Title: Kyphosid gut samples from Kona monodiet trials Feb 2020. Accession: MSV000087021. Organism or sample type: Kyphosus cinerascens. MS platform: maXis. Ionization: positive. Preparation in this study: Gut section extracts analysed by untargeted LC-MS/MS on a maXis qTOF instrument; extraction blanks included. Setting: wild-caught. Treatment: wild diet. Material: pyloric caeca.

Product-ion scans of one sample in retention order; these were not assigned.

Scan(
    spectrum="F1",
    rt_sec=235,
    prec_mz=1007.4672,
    peaks=[
    (186.0865, 3),
    (213.0862, 4),
    (223.1072, 8),
    (251.1024, 11),
    (270.1084, 3),
    (287.1339, 4),
    (303.1659, 2),
    (370.1719, 3),
    (380.1455, 22),
    (381.1478, 6),
    (398.1671, 17),
    (399.1683, 4),
    (493.2291, 6),
    (497.2350, 6),
    (498.2227, 5),
    (515.2462, 100),
    (516.2488, 26),
    (517.2515, 5),
    (628.3300, 12),
    (629.3322, 4),
    (757.3742, 3),
    (762.3279, 2),
    (890.3876, 7),
    (891.3929, 3),
    (989.4534, 2),
    (1007.4666, 36)
]
)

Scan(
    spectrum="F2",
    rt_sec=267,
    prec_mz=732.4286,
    peaks=[
    (86.0972, 7),
    (120.0804, 14),
    (150.0573, 5),
    (159.0903, 4),
    (167.0817, 5),
    (171.1125, 3),
    (173.1278, 4),
    (185.0917, 25),
    (199.1798, 12),
    (201.1222, 5),
    (213.0865, 69),
    (214.0892, 4),
    (215.1411, 3),
    (227.1737, 5),
    (229.1525, 4),
    (231.1681, 3),
    (235.1076, 11),
    (263.1036, 11),
    (270.1817, 3),
    (280.1674, 9),
    (297.1267, 35),
    (298.1300, 4),
    (298.1757, 7),
    (314.1496, 3),
    (332.1601, 7),
    (360.1549, 35),
    (361.1561, 6),
    (397.2433, 4),
    (412.1527, 4),
    (415.2553, 8),
    (491.1953, 6),
    (509.2062, 100),
    (510.2096, 19),
    (511.2046, 3),
    (562.3267, 3),
    (622.2940, 3)
]
)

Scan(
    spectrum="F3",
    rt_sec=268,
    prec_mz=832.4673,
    peaks=[
    (86.0976, 18),
    (136.0768, 10),
    (169.1342, 58),
    (183.1497, 15),
    (197.1285, 80),
    (198.1311, 10),
    (211.1437, 45),
    (215.1393, 29),
    (223.1078, 84),
    (224.1103, 10),
    (227.1027, 9),
    (251.1027, 100),
    (252.1068, 18),
    (263.1364, 11),
    (270.1103, 11),
    (310.2126, 56),
    (311.2153, 14),
    (324.2300, 25),
    (364.1853, 31),
    (372.1573, 14),
    (374.1716, 10),
    (390.1660, 13),
    (433.1682, 10),
    (461.2387, 13),
    (489.2335, 11),
    (496.2734, 11),
    (503.2508, 24),
    (560.3073, 19),
    (588.3358, 13),
    (616.3323, 40),
    (617.3366, 16),
    (650.8781, 50),
    (651.3779, 37),
    (651.8842, 14),
    (673.3926, 17),
    (746.3726, 13)
]
)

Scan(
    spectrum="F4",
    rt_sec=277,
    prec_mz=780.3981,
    peaks=[
    (86.0976, 5),
    (101.0719, 6),
    (120.0799, 14),
    (136.0746, 7),
    (159.0928, 7),
    (183.1480, 9),
    (199.1804, 7),
    (211.1440, 7),
    (213.0880, 5),
    (227.1030, 6),
    (229.1542, 100),
    (230.1546, 15),
    (233.1267, 7),
    (233.1631, 7),
    (243.1697, 10),
    (245.1134, 4),
    (261.1257, 6),
    (261.1565, 4),
    (262.1205, 4),
    (324.1509, 5),
    (326.1638, 5),
    (341.1439, 14),
    (342.2402, 5),
    (348.1926, 4),
    (359.1526, 6),
    (374.2194, 5),
    (404.1092, 5),
    (405.1826, 8),
    (424.2047, 4),
    (437.2354, 10),
    (487.2162, 6),
    (503.2432, 5),
    (573.3087, 5),
    (600.3018, 7),
    (601.3036, 5),
    (732.3549, 5)
]
)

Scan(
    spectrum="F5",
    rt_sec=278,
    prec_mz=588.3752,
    peaks=[
    (84.0466, 4),
    (86.0974, 27),
    (104.1062, 4),
    (120.0806, 11),
    (129.1003, 5),
    (159.0866, 3),
    (159.1153, 3),
    (173.1288, 4),
    (183.1482, 8),
    (184.0730, 64),
    (185.1643, 21),
    (186.1690, 6),
    (197.1273, 4),
    (199.1773, 6),
    (201.1232, 8),
    (211.1446, 9),
    (213.1593, 27),
    (214.1613, 4),
    (215.1361, 8),
    (217.0828, 3),
    (217.1327, 9),
    (227.1757, 7),
    (229.1161, 5),
    (229.1535, 7),
    (231.1170, 4),
    (243.1343, 4),
    (243.1671, 3),
    (247.1135, 4),
    (263.1379, 100),
    (264.1376, 14),
    (265.1429, 3),
    (326.2439, 4),
    (343.1638, 10),
    (344.1652, 4),
    (376.2237, 14),
    (377.2285, 4)
]
)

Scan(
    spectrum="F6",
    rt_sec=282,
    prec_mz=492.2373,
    peaks=[
    (86.0985, 23),
    (104.1080, 21),
    (116.0710, 5),
    (120.0810, 5),
    (125.0017, 9),
    (129.1016, 15),
    (130.0504, 5),
    (136.0764, 15),
    (159.0906, 31),
    (171.1148, 5),
    (177.0967, 4),
    (184.0727, 100),
    (185.0770, 6),
    (201.1239, 9),
    (215.1374, 5),
    (268.1211, 4),
    (295.1451, 5),
    (296.1601, 6),
    (301.1501, 6),
    (492.2345, 9)
]
)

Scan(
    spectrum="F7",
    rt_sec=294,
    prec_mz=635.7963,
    peaks=[
    (86.0972, 11),
    (104.0544, 5),
    (104.1076, 3),
    (120.0812, 30),
    (143.1200, 4),
    (147.0776, 5),
    (159.0911, 12),
    (172.1181, 4),
    (184.0734, 33),
    (203.1228, 3),
    (213.0938, 3),
    (217.1351, 17),
    (218.1409, 3),
    (229.1176, 5),
    (235.1098, 11),
    (245.1322, 10),
    (247.1100, 100),
    (248.1130, 17),
    (249.1115, 6),
    (258.1072, 5),
    (263.1028, 7),
    (276.1316, 3),
    (277.1144, 3),
    (301.1547, 6),
    (306.1608, 3),
    (318.1776, 5),
    (319.1858, 4),
    (360.1599, 15),
    (360.1996, 3),
    (376.1861, 3),
    (388.1485, 3),
    (392.1512, 4),
    (405.1736, 7),
    (505.2303, 4),
    (507.2323, 3),
    (520.2106, 6)
]
)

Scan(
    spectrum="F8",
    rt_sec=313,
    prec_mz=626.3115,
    peaks=[
    (162.0219, 8),
    (179.0478, 7),
    (184.0713, 3),
    (229.1539, 2),
    (233.0578, 5),
    (308.0905, 3),
    (415.9740, 2),
    (456.9940, 2),
    (476.9943, 3),
    (478.9971, 3),
    (540.0027, 3),
    (541.0102, 12),
    (542.0167, 2),
    (559.0178, 2),
    (622.0292, 3),
    (622.9608, 2),
    (623.0319, 100),
    (624.0346, 24)
]
)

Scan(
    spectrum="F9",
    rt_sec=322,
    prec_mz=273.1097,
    peaks=[
    (88.0775, 67),
    (139.0795, 38),
    (256.2650, 100)
]
)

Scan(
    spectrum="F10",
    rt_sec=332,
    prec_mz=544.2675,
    peaks=[
    (104.1077, 3),
    (184.0730, 11),
    (542.2544, 2),
    (544.2678, 100)
]
)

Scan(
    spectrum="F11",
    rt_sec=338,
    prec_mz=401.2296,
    peaks=[
    (129.1017, 6),
    (130.0842, 4),
    (383.2205, 6),
    (401.2285, 100)
]
)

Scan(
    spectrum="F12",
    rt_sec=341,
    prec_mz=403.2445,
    peaks=[
    (401.2292, 17),
    (403.2448, 100)
]
)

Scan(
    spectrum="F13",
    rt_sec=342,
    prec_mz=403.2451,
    peaks=[
    (401.2270, 12),
    (403.2450, 100)
]
)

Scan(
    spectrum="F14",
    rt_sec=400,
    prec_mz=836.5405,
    peaks=[
    (104.1074, 20),
    (459.2480, 49),
    (460.2515, 12),
    (518.3214, 100),
    (519.3245, 27),
    (520.3276, 5)
]
)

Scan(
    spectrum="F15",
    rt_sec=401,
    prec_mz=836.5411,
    peaks=[
    (104.1074, 23),
    (459.2485, 56),
    (460.2521, 13),
    (461.2542, 2),
    (518.3215, 100),
    (519.3247, 26),
    (520.3275, 4)
]
)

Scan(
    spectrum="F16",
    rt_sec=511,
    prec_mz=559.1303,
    peaks=[
    (357.0672, 5),
    (559.1283, 100)
]
)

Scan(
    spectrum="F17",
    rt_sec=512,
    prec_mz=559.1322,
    peaks=[
    (184.0733, 4),
    (184.8868, 5),
    (225.0512, 4),
    (287.0067, 6),
    (357.0640, 4),
    (559.1312, 100)
]
)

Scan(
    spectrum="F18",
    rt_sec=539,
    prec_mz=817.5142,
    peaks=[
    (124.9996, 6),
    (184.0734, 100),
    (185.0756, 8),
    (249.0065, 4),
    (313.2717, 4),
    (314.2749, 3),
    (339.2833, 3),
    (353.2649, 15),
    (354.2739, 4),
    (579.2832, 12),
    (591.4974, 86),
    (592.4963, 36),
    (593.5040, 8),
    (817.5083, 21)
]
)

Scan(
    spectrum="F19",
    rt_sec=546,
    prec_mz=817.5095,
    peaks=[
    (176.0666, 4),
    (184.0730, 100),
    (185.0784, 10),
    (230.9908, 5),
    (264.2688, 3),
    (284.8121, 4),
    (342.7771, 5),
    (353.2640, 14),
    (354.2701, 5),
    (539.2789, 3),
    (577.5222, 4),
    (579.2812, 9),
    (580.2779, 4),
    (591.4976, 100),
    (592.5007, 31),
    (593.5031, 8),
    (817.5153, 27)
]
)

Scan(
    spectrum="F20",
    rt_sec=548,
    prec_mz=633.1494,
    peaks=[
    (145.0510, 5),
    (264.2697, 6),
    (265.2748, 4),
    (347.0952, 3),
    (357.0652, 6),
    (361.0305, 3),
    (633.1493, 100)
]
)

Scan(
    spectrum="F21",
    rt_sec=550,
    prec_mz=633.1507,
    peaks=[
    (149.0442, 3),
    (223.0608, 3),
    (264.2698, 10),
    (355.0685, 4),
    (356.0716, 5),
    (357.0669, 7),
    (633.1497, 100)
]
)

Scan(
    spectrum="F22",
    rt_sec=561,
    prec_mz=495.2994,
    peaks=[
    (184.0729, 30),
    (184.8884, 5),
    (493.2229, 10),
    (495.2990, 100)
]
)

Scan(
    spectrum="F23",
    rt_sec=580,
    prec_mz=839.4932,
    peaks=[
    (123.1176, 2),
    (184.0732, 34),
    (185.0772, 3),
    (313.2770, 2),
    (339.2834, 3),
    (353.2618, 4),
    (379.2770, 4),
    (579.2746, 2),
    (583.2574, 10),
    (584.2560, 5),
    (605.3053, 4),
    (617.5107, 37),
    (618.5112, 14),
    (655.5671, 10),
    (656.5659, 3),
    (671.1981, 2),
    (836.6054, 5),
    (836.6597, 3),
    (837.6604, 5),
    (839.4916, 100)
]
)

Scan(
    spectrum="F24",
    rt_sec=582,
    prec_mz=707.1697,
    peaks=[
    (167.0570, 3),
    (184.0733, 27),
    (185.0792, 3),
    (223.0586, 3),
    (225.0516, 3),
    (281.0508, 3),
    (301.0619, 3),
    (355.0701, 6),
    (357.0663, 8),
    (361.0247, 5),
    (707.1684, 100)
]
)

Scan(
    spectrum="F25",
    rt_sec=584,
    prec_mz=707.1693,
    peaks=[
    (184.0721, 9),
    (223.0639, 3),
    (225.0578, 4),
    (299.0560, 3),
    (301.0549, 3),
    (343.0150, 2),
    (355.0689, 3),
    (356.0694, 2),
    (357.0716, 4),
    (361.0289, 2),
    (707.1688, 100)
]
)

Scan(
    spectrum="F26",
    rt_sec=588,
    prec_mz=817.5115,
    peaks=[
    (124.9991, 2),
    (184.0733, 18),
    (185.0785, 3),
    (230.9908, 3),
    (249.0047, 5),
    (264.2665, 3),
    (313.2709, 6),
    (353.2650, 15),
    (354.2709, 5),
    (539.2953, 2),
    (579.2804, 13),
    (580.2842, 4),
    (591.4971, 100),
    (592.4983, 39),
    (593.5004, 8),
    (647.5355, 2),
    (653.1911, 2),
    (656.6246, 3),
    (817.5078, 23)
]
)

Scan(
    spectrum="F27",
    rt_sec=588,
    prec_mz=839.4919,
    peaks=[
    (184.0732, 25),
    (270.9890, 3),
    (347.0987, 6),
    (379.2757, 6),
    (583.2526, 16),
    (584.2561, 4),
    (617.5113, 25),
    (618.5134, 14),
    (655.5595, 4),
    (836.6071, 4),
    (836.6620, 3),
    (839.4893, 100)
]
)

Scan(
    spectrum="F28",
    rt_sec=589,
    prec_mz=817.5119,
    peaks=[
    (184.0728, 22),
    (185.0744, 2),
    (230.9899, 2),
    (264.2671, 4),
    (282.2797, 4),
    (313.2720, 4),
    (314.2780, 2),
    (353.2655, 21),
    (354.2672, 5),
    (561.2702, 3),
    (579.2786, 10),
    (580.2770, 4),
    (581.2807, 2),
    (591.4946, 100),
    (592.4980, 34),
    (593.5040, 9),
    (594.4997, 2),
    (653.1927, 3),
    (817.5068, 26)
]
)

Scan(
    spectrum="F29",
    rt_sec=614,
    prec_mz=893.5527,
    peaks=[
    (539.2413, 100),
    (540.2446, 41),
    (541.2424, 6),
    (583.2229, 3),
    (615.2576, 20),
    (616.2642, 10),
    (893.5540, 28)
]
)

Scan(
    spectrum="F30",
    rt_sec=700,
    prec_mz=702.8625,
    peaks=[
    (90.9764, 12),
    (158.9635, 30),
    (181.0813, 3),
    (200.9496, 4),
    (226.9504, 100),
    (227.9548, 4),
    (294.9365, 4),
    (362.9236, 7)
]
)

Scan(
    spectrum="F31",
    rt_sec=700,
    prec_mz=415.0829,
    peaks=[
    (104.9940, 8),
    (213.0058, 6),
    (347.0948, 100),
    (348.0970, 13),
    (349.1029, 8),
    (413.2930, 12)
]
)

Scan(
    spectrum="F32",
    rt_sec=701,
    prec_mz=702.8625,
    peaks=[
    (90.9761, 9),
    (158.9632, 25),
    (216.9214, 3),
    (226.9514, 100),
    (227.9545, 5),
    (294.9393, 5),
    (362.9255, 12),
    (430.9157, 3)
]
)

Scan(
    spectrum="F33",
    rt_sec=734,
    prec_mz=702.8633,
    peaks=[
    (90.9767, 8),
    (158.9638, 23),
    (226.9512, 100),
    (227.9562, 4),
    (294.9383, 11),
    (298.0269, 4),
    (362.9271, 12),
    (430.9206, 4)
]
)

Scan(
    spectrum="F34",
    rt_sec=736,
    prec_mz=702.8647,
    peaks=[
    (90.9765, 9),
    (158.9636, 19),
    (226.9512, 100),
    (227.9566, 6),
    (294.9368, 4),
    (362.9264, 13),
    (430.9214, 3)
]
)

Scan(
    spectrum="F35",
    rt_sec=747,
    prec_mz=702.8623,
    peaks=[
    (90.9770, 6),
    (158.9641, 20),
    (226.9510, 100),
    (227.9553, 3),
    (294.9389, 5),
    (362.9257, 17),
    (430.9136, 9)
]
)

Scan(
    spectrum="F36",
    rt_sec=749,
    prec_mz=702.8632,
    peaks=[
    (90.9769, 5),
    (158.9638, 24),
    (226.9514, 100),
    (227.9557, 4),
    (294.9398, 4),
    (362.9262, 16),
    (430.9143, 5)
]
)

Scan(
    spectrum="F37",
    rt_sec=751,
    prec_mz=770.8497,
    peaks=[
    (90.9765, 7),
    (158.9652, 15),
    (226.9514, 100),
    (282.8923, 5),
    (294.9419, 12),
    (362.9250, 26),
    (430.9101, 9)
]
)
